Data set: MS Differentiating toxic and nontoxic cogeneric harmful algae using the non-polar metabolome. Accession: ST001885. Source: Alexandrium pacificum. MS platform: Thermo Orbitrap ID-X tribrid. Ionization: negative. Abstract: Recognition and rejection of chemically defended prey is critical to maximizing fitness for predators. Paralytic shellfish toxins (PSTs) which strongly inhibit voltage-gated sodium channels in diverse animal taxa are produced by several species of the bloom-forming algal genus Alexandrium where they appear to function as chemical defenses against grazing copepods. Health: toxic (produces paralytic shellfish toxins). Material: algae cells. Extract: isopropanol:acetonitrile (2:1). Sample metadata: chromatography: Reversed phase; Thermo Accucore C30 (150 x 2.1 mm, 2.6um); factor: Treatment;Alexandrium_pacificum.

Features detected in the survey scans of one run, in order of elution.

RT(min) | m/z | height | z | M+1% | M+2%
3.56 | 1625.101 | 1.6e5 | 1 | 89 | 95
3.57 | 467.422 | 2.2e5 | 1 | 38 | -
3.57 | 869.542 | 1.7e5 | 1 | 34 | -
3.57 | 1507.112 | 8.9e4 | - | - | -
3.58 | 972.604 | 4.1e5 | 1 | 54 | 18
3.58 | 732.490 | 4.1e5 | - | - | -
3.58 | 951.235 | 3.0e5 | 1 | 77 | 63
3.58 | 1634.192 | 2.6e5 | 1 | 121 | 62
3.58 | 654.477 | 1.8e5 | 1 | 40 | -
3.58 | 1764.234 | 1.6e5 | 1 | 108 | 81
3.58 | 764.545 | 1.3e5 | 1 | 46 | -
3.58 | 1504.150 | 1.2e5 | 1 | 108 | 53
3.58 | 473.005 | 1.1e5 | - | - | -
3.59 | 842.561 | 3.5e5 | 1 | 52 | -
3.59 | 894.587 | 1.6e5 | 1 | 69 | -
3.59 | 1725.198 | 1.3e5 | 1 | 118 | 79
3.59 | 597.017 | 8.8e4 | - | - | -
3.61 | 633.429 | 2.3e5 | 1 | 51 | -
3.61 | 669.495 | 1.7e5 | 1 | 61 | -
3.61 | 1595.155 | 1.5e5 | 1 | 90 | 57
3.62 | 701.500 | 3.1e5 | 1 | 41 | -
3.62 | 794.498 | 2.2e5 | - | - | -
3.62 | 653.442 | 1.6e5 | 1 | 48 | -
3.62 | 727.515 | 1.4e5 | - | - | -
3.62 | 696.453 | 1.1e5 | - | - | -
3.62 | 595.505 | 9.3e4 | - | - | -
3.63 | 551.469 | 1.9e5 | 1 | 42 | -
3.63 | 837.499 | 1.3e5 | - | - | -
3.64 | 697.449 | 4.0e5 | 1 | 43 | -
3.64 | 732.482 | 3.0e5 | 1 | 38 | -
3.64 | 864.546 | 2.6e5 | - | - | -
3.64 | 660.461 | 2.5e5 | 1 | 31 | -
3.64 | 869.558 | 1.6e5 | - | - | -
3.64 | 691.479 | 1.5e5 | 1 | 46 | -
3.64 | 653.500 | 1.4e5 | - | - | -
3.64 | 910.536 | 1.3e5 | 1 | 53 | -
3.64 | 659.445 | 1.2e5 | - | - | -
3.64 | 538.349 | 1.1e5 | - | - | -
3.64 | 789.529 | 1.0e5 | - | - | -
3.64 | 1732.168 | 1.0e5 | 1 | 122 | -
3.64 | 1617.140 | 1.0e5 | 1 | 114 | 78
3.64 | 751.573 | 9.7e4 | - | - | -
3.65 | 804.584 | 4.4e5 | 1 | 41 | -
3.65 | 591.535 | 4.2e5 | 1 | 46 | -
3.65 | 523.511 | 3.2e5 | 1 | 32 | -
3.65 | 425.400 | 2.7e5 | - | - | -
3.65 | 345.104 | 2.3e5 | - | - | -
3.65 | 651.557 | 2.1e5 | - | - | -
3.65 | 786.529 | 2.1e5 | 1 | 39 | -
3.65 | 917.546 | 1.9e5 | 1 | 44 | -
3.65 | 1017.577 | 1.6e5 | 1 | 53 | -
3.65 | 707.583 | 1.4e5 | - | - | -
3.65 | 696.542 | 1.3e5 | 2 | 48 | -
3.65 | 231.932 | 1.2e5 | - | - | -
3.65 | 663.557 | 9.2e4 | - | - | -
3.65 | 633.035 | 9.0e4 | - | - | -
3.65 | 635.426 | 8.8e4 | - | - | -
3.66 | 433.263 | 1.8e5 | - | - | -
3.66 | 707.619 | 1.7e5 | 1 | 69 | -
3.66 | 677.572 | 1.6e5 | - | - | -
3.66 | 535.474 | 1.3e5 | 1 | 44 | -
3.66 | 670.433 | 1.3e5 | - | - | -
3.66 | 581.551 | 1.1e5 | - | - | -
3.66 | 595.494 | 1.1e5 | - | - | -
3.67 | 609.546 | 3.3e5 | 1 | 46 | -
3.67 | 693.604 | 3.2e5 | 1 | 48 | -
3.67 | 867.530 | 3.0e5 | 1 | 51 | -
3.67 | 623.562 | 2.2e5 | 1 | 41 | -
3.67 | 735.465 | 2.0e5 | 1 | 48 | -
3.67 | 523.474 | 1.9e5 | - | - | -
3.67 | 719.510 | 1.8e5 | - | - | -
3.67 | 1001.555 | 1.6e5 | 1 | 56 | -
3.67 | 633.546 | 1.5e5 | 1 | 53 | -
3.67 | 749.556 | 1.3e5 | - | - | -
3.67 | 549.490 | 1.2e5 | - | - | -
3.67 | 653.572 | 1.2e5 | - | - | -
3.67 | 553.483 | 1.2e5 | - | - | -
3.67 | 662.500 | 1.1e5 | - | - | -
3.67 | 720.623 | 1.1e5 | - | - | -
3.67 | 675.593 | 1.1e5 | - | - | -
3.67 | 777.662 | 1.1e5 | - | - | -
3.67 | 591.499 | 1.1e5 | - | - | -
3.67 | 747.651 | 1.0e5 | - | - | -
3.67 | 619.530 | 1.0e5 | 1 | 58 | -
3.67 | 997.519 | 1.0e5 | - | - | -
3.67 | 667.588 | 9.5e4 | - | - | -
3.67 | 763.646 | 9.5e4 | - | - | -
3.67 | 1016.532 | 9.4e4 | - | - | -
3.67 | 305.023 | 9.1e4 | - | - | -
3.68 | 595.530 | 5.2e5 | 1 | 40 | -
3.68 | 579.535 | 4.6e5 | 1 | 47 | -
3.68 | 722.469 | 3.8e5 | - | - | -
3.68 | 679.458 | 3.3e5 | 1 | 44 | -
3.68 | 607.530 | 2.8e5 | 1 | 57 | -
3.68 | 861.546 | 2.6e5 | 1 | 47 | -
3.68 | 679.588 | 2.4e5 | - | - | -
3.68 | 663.593 | 2.2e5 | 1 | 40 | -
3.68 | 705.371 | 2.1e5 | - | - | -
3.68 | 677.609 | 2.0e5 | - | - | -
3.68 | 665.572 | 1.9e5 | - | - | -
3.68 | 735.614 | 1.8e5 | 1 | 62 | -
3.68 | 647.598 | 1.7e5 | - | - | -
3.68 | 637.541 | 1.6e5 | - | - | -
3.68 | 661.577 | 1.5e5 | 1 | 51 | -
3.68 | 749.630 | 1.5e5 | - | - | -
3.68 | 647.453 | 1.4e5 | - | - | -
3.68 | 712.516 | 1.3e5 | 1 | 68 | -
3.68 | 643.494 | 1.3e5 | - | - | -
3.68 | 721.599 | 1.3e5 | - | - | -
3.68 | 709.599 | 1.2e5 | 1 | 53 | -
3.68 | 984.679 | 1.2e5 | - | - | -
3.68 | 765.625 | 1.2e5 | 1 | 45 | -
3.68 | 870.561 | 1.1e5 | - | - | -
3.68 | 549.454 | 1.1e5 | - | - | -
3.68 | 669.429 | 1.0e5 | - | - | -
3.68 | 647.562 | 1.0e5 | - | - | -
3.68 | 791.641 | 9.3e4 | - | - | -
3.68 | 703.624 | 9.1e4 | - | - | -
3.68 | 763.609 | 9.1e4 | - | - | -
3.68 | 685.489 | 9.0e4 | - | - | -
3.68 | 547.438 | 8.9e4 | - | - | -
3.68 | 751.609 | 8.7e4 | - | - | -
3.68 | 525.454 | 8.6e4 | - | - | -
3.69 | 621.521 | 3.8e5 | 1 | 42 | -
3.69 | 293.176 | 3.1e5 | - | - | -
3.69 | 455.422 | 2.9e5 | 1 | 27 | -
3.69 | 481.427 | 2.5e5 | - | - | -
3.69 | 983.595 | 2.1e5 | 1 | 61 | -
3.69 | 691.588 | 1.9e5 | 1 | 52 | -
3.69 | 693.567 | 1.6e5 | - | - | -
3.69 | 719.620 | 1.4e5 | - | - | -
3.69 | 737.630 | 1.1e5 | - | - | -
3.69 | 383.353 | 1.1e5 | - | - | -
3.69 | 681.604 | 1.1e5 | - | - | -
3.69 | 539.469 | 1.0e5 | - | - | -
3.69 | 652.560 | 9.8e4 | - | - | -
3.69 | 897.589 | 9.3e4 | - | - | -
3.70 | 958.611 | 3.6e5 | 1 | 60 | -
3.70 | 521.459 | 3.2e5 | 1 | 39 | -
3.70 | 931.523 | 1.9e5 | 1 | 45 | -
3.70 | 465.432 | 1.6e5 | - | - | -
3.70 | 913.498 | 1.0e5 | - | - | -
3.70 | 695.583 | 9.5e4 | - | - | -
3.70 | 720.514 | 8.7e4 | - | - | -
3.70 | 411.221 | 4.9e5 | 1 | 23 | -
3.70 | 758.498 | 4.5e5 | 1 | 49 | -
3.70 | 1093.302 | 3.4e5 | 1 | 56 | -
3.70 | 159.975 | 2.4e5 | - | - | -
3.70 | 649.614 | 1.7e5 | 1 | 48 | -
3.70 | 720.448 | 1.7e5 | - | - | -
3.70 | 721.635 | 1.2e5 | - | - | -
3.70 | 735.651 | 1.2e5 | 1 | 51 | -
3.70 | 845.542 | 1.1e5 | 1 | 70 | -
3.70 | 1361.918 | 1.0e5 | 1 | 76 | -
3.70 | 606.554 | 9.8e4 | - | - | -
3.71 | 746.469 | 5.2e5 | - | - | -
3.71 | 686.477 | 5.2e5 | 1 | 40 | -
3.71 | 451.416 | 3.1e5 | 1 | 41 | -
3.71 | 695.631 | 2.7e5 | 1 | 48 | -
3.71 | 1239.652 | 1.8e5 | 1 | 63 | -
3.71 | 680.591 | 1.4e5 | - | - | -
3.71 | 969.756 | 1.3e5 | - | - | -
3.71 | 311.296 | 1.3e5 | - | - | -
3.71 | 513.465 | 1.2e5 | - | - | -
3.71 | 733.635 | 1.1e5 | - | - | -
3.71 | 678.612 | 1.0e5 | - | - | -
3.71 | 757.503 | 9.7e4 | - | - | -
3.71 | 156.981 | 9.4e4 | - | - | -
3.71 | 750.634 | 9.2e4 | - | - | -
3.72 | 686.501 | 2.2e5 | 1 | 44 | -
3.72 | 746.506 | 2.0e5 | 1 | 49 | -
3.72 | 705.604 | 1.2e5 | 1 | 48 | -
3.72 | 695.526 | 1.1e5 | - | - | -
3.72 | 968.684 | 9.7e4 | 1 | 74 | -
3.73 | 579.499 | 1.9e5 | 1 | 45 | -
3.73 | 608.246 | 1.8e5 | - | - | -
3.73 | 509.459 | 1.8e5 | 1 | 38 | -
3.73 | 616.461 | 1.4e5 | - | - | -
3.73 | 861.490 | 1.2e5 | - | - | -
3.73 | 723.614 | 9.0e4 | - | - | -
3.74 | 819.574 | 4.9e5 | 1 | 54 | -
3.74 | 715.500 | 3.0e5 | 1 | 33 | -
3.74 | 842.579 | 2.3e5 | 1 | 60 | -
3.74 | 622.549 | 1.7e5 | - | - | -
3.74 | 387.026 | 1.2e5 | - | - | -
3.74 | 815.453 | 1.0e5 | - | - | -
3.74 | 707.466 | 9.4e4 | - | - | -
3.74 | 262.995 | 9.3e4 | - | - | -
3.75 | 647.537 | 4.6e5 | 1 | 45 | -
3.75 | 507.443 | 4.3e5 | 1 | 44 | -
3.75 | 789.516 | 4.0e5 | 1 | 56 | 15
3.75 | 1139.620 | 1.2e5 | - | - | -
3.75 | 882.609 | 1.0e5 | - | - | -
3.75 | 665.609 | 8.9e4 | - | - | -
3.75 | 812.478 | 8.6e4 | - | - | -
3.75 | 368.999 | 8.6e4 | - | - | -
3.76 | 635.452 | 4.7e5 | 1 | 33 | -
3.76 | 819.518 | 3.9e5 | 1 | 45 | -
3.76 | 299.099 | 3.8e5 | - | - | -
3.76 | 439.416 | 3.6e5 | 1 | 32 | -
3.76 | 693.471 | 2.5e5 | 1 | 44 | -
3.76 | 776.545 | 2.2e5 | 1 | 68 | -
3.76 | 906.632 | 1.6e5 | - | - | -
3.76 | 637.577 | 1.3e5 | 1 | 45 | -
3.76 | 751.646 | 1.2e5 | - | - | -
3.76 | 495.443 | 1.0e5 | - | - | -
3.76 | 794.488 | 1.0e5 | - | - | -
3.76 | 248.961 | 9.7e4 | - | - | -
3.76 | 419.032 | 9.7e4 | - | - | -
3.77 | 621.546 | 4.3e5 | - | - | -
3.77 | 819.527 | 3.6e5 | 1 | 48 | -
3.77 | 649.577 | 3.0e5 | - | - | -
3.77 | 688.516 | 2.7e5 | 1 | 34 | -
3.77 | 765.516 | 2.6e5 | 1 | 47 | -
3.77 | 748.498 | 2.6e5 | - | - | -
3.77 | 820.523 | 2.2e5 | - | - | -
3.77 | 709.526 | 1.9e5 | - | - | -
3.77 | 815.532 | 1.8e5 | 1 | 61 | -
3.77 | 767.452 | 1.6e5 | - | - | -
3.77 | 670.483 | 1.3e5 | - | - | -
3.77 | 649.516 | 1.3e5 | - | - | -
3.77 | 794.515 | 1.2e5 | - | - | -
3.77 | 859.667 | 1.2e5 | - | - | -
3.77 | 679.624 | 1.1e5 | 1 | 46 | -
3.77 | 634.505 | 1.1e5 | - | - | -
3.77 | 1027.583 | 1.0e5 | - | - | -
3.77 | 769.436 | 1.0e5 | - | - | -
3.77 | 793.657 | 9.5e4 | - | - | -
3.78 | 607.567 | 4.5e5 | 1 | 51 | -
3.78 | 453.432 | 2.7e5 | 1 | 37 | -
3.78 | 875.562 | 2.5e5 | 1 | 35 | -
3.78 | 779.499 | 2.5e5 | 1 | 55 | 29
3.78 | 605.551 | 2.2e5 | - | - | -
3.78 | 707.510 | 1.2e5 | - | - | -
3.78 | 980.570 | 9.6e4 | - | - | -
3.78 | 593.551 | 9.4e4 | - | - | -
3.79 | 655.458 | 3.8e5 | 1 | 45 | -
3.79 | 647.433 | 1.9e5 | 1 | 33 | -
3.79 | 649.468 | 1.8e5 | - | - | -
3.80 | 802.561 | 2.5e5 | 1 | 47 | -
3.80 | 1455.056 | 2.4e5 | 1 | 68 | 36
3.82 | 1713.184 | 1.1e5 | 1 | 74 | -
3.82 | 1609.178 | 2.3e5 | - | - | -
3.83 | 1607.171 | 4.2e5 | - | - | -
3.83 | 173.435 | 1.4e5 | - | - | -
3.84 | 784.573 | 2.1e5 | 1 | 51 | 30
3.84 | 597.452 | 1.9e5 | 1 | 44 | -
3.84 | 716.487 | 1.5e5 | - | - | -
3.84 | 784.559 | 1.4e5 | 1 | 46 | 45
3.84 | 851.624 | 1.2e5 | - | - | -
3.84 | 837.652 | 1.0e5 | - | - | -
3.85 | 1519.089 | 1.7e5 | 1 | 107 | 58
3.85 | 785.565 | 1.3e5 | 1 | 49 | -
3.85 | 1712.179 | 1.1e5 | - | - | -
3.85 | 623.466 | 1.0e5 | - | - | -
3.86 | 1608.175 | 3.9e5 | - | - | -
3.86 | 846.529 | 2.5e5 | 1 | 42 | -
3.86 | 1610.181 | 1.3e5 | - | - | -
3.86 | 1544.160 | 1.3e5 | 1 | 108 | -
3.88 | 788.590 | 1.2e5 | - | - | -
3.89 | 535.511 | 1.3e5 | - | - | -
3.89 | 730.503 | 1.2e5 | - | - | -
3.89 | 899.605 | 1.1e5 | - | - | -
3.89 | 776.517 | 1.1e5 | 1 | 56 | -
3.89 | 727.516 | 9.5e4 | - | - | -
3.90 | 870.610 | 4.6e5 | 1 | 46 | 14
3.90 | 1365.950 | 4.6e5 | 1 | 94 | 53
3.90 | 649.577 | 4.1e5 | - | - | -
3.90 | 565.520 | 2.5e5 | 1 | 43 | -
3.90 | 647.598 | 1.7e5 | - | - | -
3.90 | 551.469 | 1.5e5 | 1 | 43 | -
3.90 | 591.535 | 1.3e5 | - | - | -
3.90 | 746.543 | 1.2e5 | 1 | 53 | -
3.90 | 707.619 | 1.2e5 | 1 | 54 | -
3.90 | 731.505 | 1.1e5 | - | - | -
3.90 | 763.646 | 9.9e4 | - | - | -
3.90 | 681.604 | 9.6e4 | - | - | -
3.90 | 675.532 | 9.2e4 | - | - | -
3.90 | 522.498 | 9.1e4 | - | - | -
3.91 | 521.459 | 5.5e5 | 1 | 28 | -
3.91 | 635.562 | 5.0e5 | 1 | 45 | -
3.91 | 671.510 | 4.7e5 | - | - | -
3.91 | 605.551 | 3.5e5 | 1 | 43 | -
3.91 | 621.546 | 2.9e5 | - | - | -
3.91 | 551.506 | 2.8e5 | 1 | 39 | -
3.91 | 451.416 | 2.6e5 | 1 | 27 | -
3.91 | 649.468 | 2.4e5 | 1 | 35 | -
3.91 | 693.604 | 2.4e5 | 1 | 44 | -
3.91 | 972.627 | 2.1e5 | 1 | 48 | 19
3.91 | 481.427 | 2.0e5 | 1 | 28 | -
3.91 | 875.562 | 2.0e5 | 1 | 39 | -
3.91 | 439.416 | 1.8e5 | 1 | 40 | -
3.91 | 523.474 | 1.7e5 | 1 | 44 | -
3.91 | 677.572 | 1.6e5 | 1 | 48 | -
3.91 | 577.520 | 1.6e5 | - | - | -
3.91 | 585.328 | 1.6e5 | - | - | -
3.91 | 649.614 | 1.5e5 | - | - | -
3.91 | 914.589 | 1.5e5 | - | - | -
3.91 | 607.530 | 1.5e5 | 1 | 46 | -
3.91 | 453.432 | 1.3e5 | - | - | -
3.91 | 579.499 | 1.3e5 | 1 | 31 | -
3.91 | 980.570 | 1.3e5 | 1 | 39 | -
3.91 | 738.532 | 1.2e5 | - | - | -
3.91 | 523.511 | 9.8e4 | 1 | 47 | -
3.91 | 507.479 | 9.7e4 | - | - | -
3.91 | 721.599 | 9.6e4 | - | - | -
3.91 | 653.511 | 9.3e4 | - | - | -
3.91 | 633.546 | 9.2e4 | - | - | -
3.91 | 1543.083 | 8.9e4 | - | - | -
3.91 | 695.583 | 8.7e4 | - | - | -
3.91 | 735.542 | 8.6e4 | - | - | -
3.92 | 772.558 | 3.0e5 | 1 | 44 | -
3.92 | 700.477 | 2.6e5 | 1 | 42 | -
3.92 | 586.483 | 2.4e5 | 1 | 61 | -
3.92 | 679.588 | 2.0e5 | 1 | 63 | -
3.92 | 695.445 | 1.8e5 | 1 | 52 | -
3.92 | 893.575 | 1.6e5 | 1 | 69 | -
3.92 | 678.612 | 1.3e5 | - | - | -
3.92 | 695.619 | 1.3e5 | - | - | -
3.92 | 1393.943 | 1.3e5 | 1 | 103 | -
3.92 | 817.468 | 1.1e5 | - | - | -
3.92 | 857.651 | 8.8e4 | 1 | 84 | -
3.93 | 819.451 | 2.7e5 | 1 | 44 | -
3.93 | 811.475 | 9.0e4 | - | - | -
3.93 | 737.630 | 8.7e4 | - | - | -
3.94 | 862.626 | 4.1e5 | 1 | 43 | -
3.94 | 1013.514 | 3.5e5 | 1 | 95 | 26
3.94 | 469.402 | 2.9e5 | 1 | 43 | -
3.94 | 622.460 | 2.4e5 | - | - | -
3.94 | 638.500 | 1.7e5 | 1 | 51 | -
3.94 | 650.581 | 1.6e5 | - | - | -
3.94 | 736.492 | 1.4e5 | - | - | -
3.94 | 647.562 | 1.0e5 | 1 | 54 | -
3.94 | 609.521 | 9.1e4 | - | - | -
3.94 | 226.995 | 9.0e4 | - | - | -
3.94 | 675.593 | 9.0e4 | - | - | -
3.94 | 1616.132 | 9.0e4 | - | - | -
3.94 | 684.449 | 2.7e5 | 1 | 52 | -
3.94 | 807.519 | 1.6e5 | - | - | -
3.94 | 672.514 | 1.3e5 | - | - | -
3.94 | 1203.954 | 1.3e5 | 1 | 69 | -
3.95 | 1433.002 | 2.7e5 | 1 | 88 | 44
3.95 | 674.476 | 2.6e5 | 1 | 32 | -
3.95 | 622.549 | 1.1e5 | - | - | -
3.96 | 1632.070 | 1.7e5 | 1 | 141 | 88
3.96 | 710.465 | 1.5e5 | - | - | -
3.96 | 851.508 | 1.1e5 | - | - | -
3.96 | 1459.017 | 1.0e5 | 1 | 94 | -
3.97 | 1040.901 | 4.9e5 | 1 | 67 | 21
3.97 | 632.438 | 2.7e5 | 1 | 36 | -
3.97 | 645.476 | 1.9e5 | - | - | -
3.97 | 996.658 | 1.7e5 | 1 | 84 | -
3.97 | 951.507 | 1.6e5 | - | - | -
3.97 | 915.457 | 1.2e5 | - | - | -
3.97 | 1170.938 | 1.2e5 | - | - | -
3.97 | 786.529 | 1.1e5 | - | - | -
3.97 | 750.552 | 1.0e5 | - | - | -
3.97 | 859.667 | 1.0e5 | - | - | -
3.97 | 967.508 | 9.8e4 | - | - | -
3.97 | 273.017 | 8.9e4 | - | - | -
3.98 | 772.513 | 3.0e5 | 1 | 50 | -
3.98 | 1239.971 | 2.7e5 | 1 | 65 | -
3.98 | 1066.917 | 2.6e5 | 1 | 78 | -
3.98 | 745.541 | 2.2e5 | - | - | -
3.98 | 661.577 | 1.2e5 | - | - | -
3.98 | 573.417 | 8.9e4 | - | - | -
3.99 | 635.537 | 1.5e5 | - | - | -
3.99 | 323.013 | 1.3e5 | - | - | -
3.99 | 651.484 | 1.1e5 | - | - | -
3.99 | 631.567 | 8.9e4 | - | - | -
4.00 | 909.579 | 4.4e5 | 1 | 53 | -
4.00 | 883.848 | 4.2e5 | 1 | 63 | 28
4.00 | 771.518 | 2.7e5 | 1 | 40 | -
4.00 | 159.975 | 2.1e5 | - | - | -
4.00 | 1105.914 | 1.8e5 | 1 | 62 | -
4.00 | 1318.317 | 1.7e5 | 1 | 85 | -
4.00 | 705.531 | 1.6e5 | 1 | 35 | -
4.00 | 1107.318 | 1.5e5 | - | - | -
4.00 | 864.546 | 1.3e5 | 1 | 65 | -
4.00 | 735.614 | 1.2e5 | - | - | -
4.00 | 636.540 | 1.0e5 | - | - | -
4.00 | 305.023 | 9.8e4 | - | - | -
4.00 | 156.981 | 9.2e4 | - | - | -
4.01 | 725.481 | 5.1e5 | 1 | 51 | 12
4.01 | 537.426 | 3.7e5 | 1 | 32 | -
4.01 | 712.492 | 3.7e5 | 1 | 42 | -
4.01 | 486.428 | 3.6e5 | 1 | 32 | -
4.01 | 835.569 | 3.4e5 | 1 | 36 | 13
4.01 | 663.593 | 3.2e5 | - | - | -
4.01 | 790.561 | 3.1e5 | 1 | 38 | -
4.01 | 501.396 | 2.7e5 | - | - | -
4.01 | 700.492 | 1.8e5 | - | - | -
4.01 | 1173.714 | 1.5e5 | 1 | 56 | -
4.01 | 383.353 | 1.4e5 | - | - | -
4.01 | 889.871 | 1.3e5 | - | - | -
4.01 | 645.486 | 1.2e5 | 1 | 43 | -
4.01 | 681.473 | 1.1e5 | - | - | -
4.01 | 662.581 | 1.1e5 | - | - | -
4.01 | 825.540 | 1.1e5 | - | - | -
4.01 | 617.551 | 1.0e5 | - | - | -
